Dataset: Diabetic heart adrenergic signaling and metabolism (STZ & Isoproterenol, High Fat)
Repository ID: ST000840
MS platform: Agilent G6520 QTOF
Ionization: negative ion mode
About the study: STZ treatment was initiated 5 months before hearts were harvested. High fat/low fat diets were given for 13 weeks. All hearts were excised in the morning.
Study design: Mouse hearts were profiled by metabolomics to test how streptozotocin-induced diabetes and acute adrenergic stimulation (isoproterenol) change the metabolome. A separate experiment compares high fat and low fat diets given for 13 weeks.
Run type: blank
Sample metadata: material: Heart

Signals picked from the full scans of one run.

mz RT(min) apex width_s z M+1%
205.002 8.29 3.0e3 20 - -
682.813 8.29 2.1e3 16 - -
610.956 8.29 2.0e3 47 - -
918.769 8.29 1.8e3 29 - -
900.596 8.29 1.7e3 9 - -
950.759 8.29 1.6e3 8 - -
690.865 8.30 2.9e3 69 - -
716.845 8.30 2.8e3 14 - -
428.915 8.30 2.7e3 104 - -
860.841 8.30 2.6e3 4 - -
744.844 8.30 2.4e3 12 - -
616.874 8.30 2.3e3 13 - -
780.805 8.30 1.9e3 6 - -
854.783 8.30 1.7e3 8 - -
564.841 8.30 1.7e3 19 - -
445.969 8.30 1.7e3 69 - -
492.888 8.32 5.2e3 54 - -
926.811 8.32 1.9e3 8 - -
768.791 8.32 1.6e3 9 - -
634.874 8.33 2.8e3 7 - -
862.795 8.33 2.0e3 13 - -
814.789 8.33 2.0e3 24 - -
330.970 8.33 1.9e3 24 - -
469.932 8.33 1.8e3 51 - -
495.029 8.33 1.5e3 6 - -
832.760 8.33 1.4e3 20 - -
608.963 8.35 4.0e3 85 - -
404.953 8.35 3.5e3 126 - -
798.807 8.35 2.3e3 19 - -
215.024 8.35 2.2e3 16 - -
470.997 8.35 2.0e3 13 - -
470.924 8.37 5.0e3 82 - -
820.848 8.37 2.9e3 26 - -
528.961 8.37 2.7e3 26 - -
692.842 8.37 2.5e3 11 - -
674.846 8.37 2.4e3 7 - -
427.995 8.37 2.1e3 16 - -
247.978 8.37 2.0e3 10 - -
387.931 8.37 2.0e3 88 - -
600.824 8.37 1.9e3 22 - -
880.759 8.37 1.9e3 14 - -
959.936 8.37 1.7e3 34 - -
451.972 8.37 1.6e3 15 - -
724.797 8.37 1.5e3 8 - -
238.955 8.38 2.6e3 121 - -
462.826 8.38 1.7e3 14 - -
810.779 8.38 1.5e3 12 - -
183.953 8.38 1.5e3 32 - -
306.923 8.40 5.4e3 136 - -
224.923 8.40 3.5e3 136 - -
778.868 8.40 2.8e3 5 - -
732.805 8.40 2.1e3 20 - -
892.589 8.40 1.7e3 8 - -
494.969 8.40 1.6e3 5 - -
604.823 8.40 1.6e3 11 - -
920.753 8.40 1.5e3 8 - -
584.919 8.42 2.3e3 78 - -
860.824 8.42 2.1e3 5 - -
686.812 8.42 1.7e3 9 - -
810.793 8.42 1.7e3 9 - -
450.877 8.43 2.4e3 43 - -
388.992 8.43 2.3e3 47 - -
215.027 8.43 2.0e3 7 - -
666.830 8.43 1.9e3 5 - -
247.974 8.43 1.8e3 28 - -
804.799 8.43 1.8e3 7 - -
504.838 8.43 1.8e3 8 - -
388.842 8.43 1.6e3 25 - -
1112.951 8.43 1.5e3 25 - -
156.019 8.45 4.8e3 69 - -
176.002 8.45 4.0e3 80 - -
610.849 8.45 2.9e3 9 - -
486.950 8.45 2.7e3 120 - -
868.594 8.45 2.1e3 6 - -
646.827 8.45 2.1e3 10 - -
599.923 8.45 1.4e3 7 - -
638.903 8.47 3.7e3 11 - -
568.871 8.47 3.1e3 18 - -
838.773 8.47 1.8e3 9 - -
728.806 8.47 1.7e3 6 - -
868.883 8.47 1.5e3 13 - -
608.873 8.48 3.8e3 52 - -
720.873 8.48 2.8e3 7 - -
494.880 8.48 2.1e3 20 - -
576.860 8.50 2.3e3 10 - -
710.782 8.50 1.6e3 15 - -
346.914 8.52 2.2e3 117 - -
544.825 8.52 2.2e3 29 - -
668.817 8.52 2.0e3 9 - -
364.961 8.53 5.0e3 125 - -
528.879 8.53 3.9e3 101 - -
740.881 8.53 1.9e3 16 - -
646.819 8.53 1.9e3 6 - -
626.821 8.53 1.9e3 13 - -
586.914 8.53 1.9e3 64 - -
744.826 8.53 1.9e3 13 - -
764.787 8.53 1.8e3 5 - -
670.789 8.53 1.8e3 20 - -
412.885 8.53 1.6e3 28 - -
322.953 8.55 3.7e3 136 - -
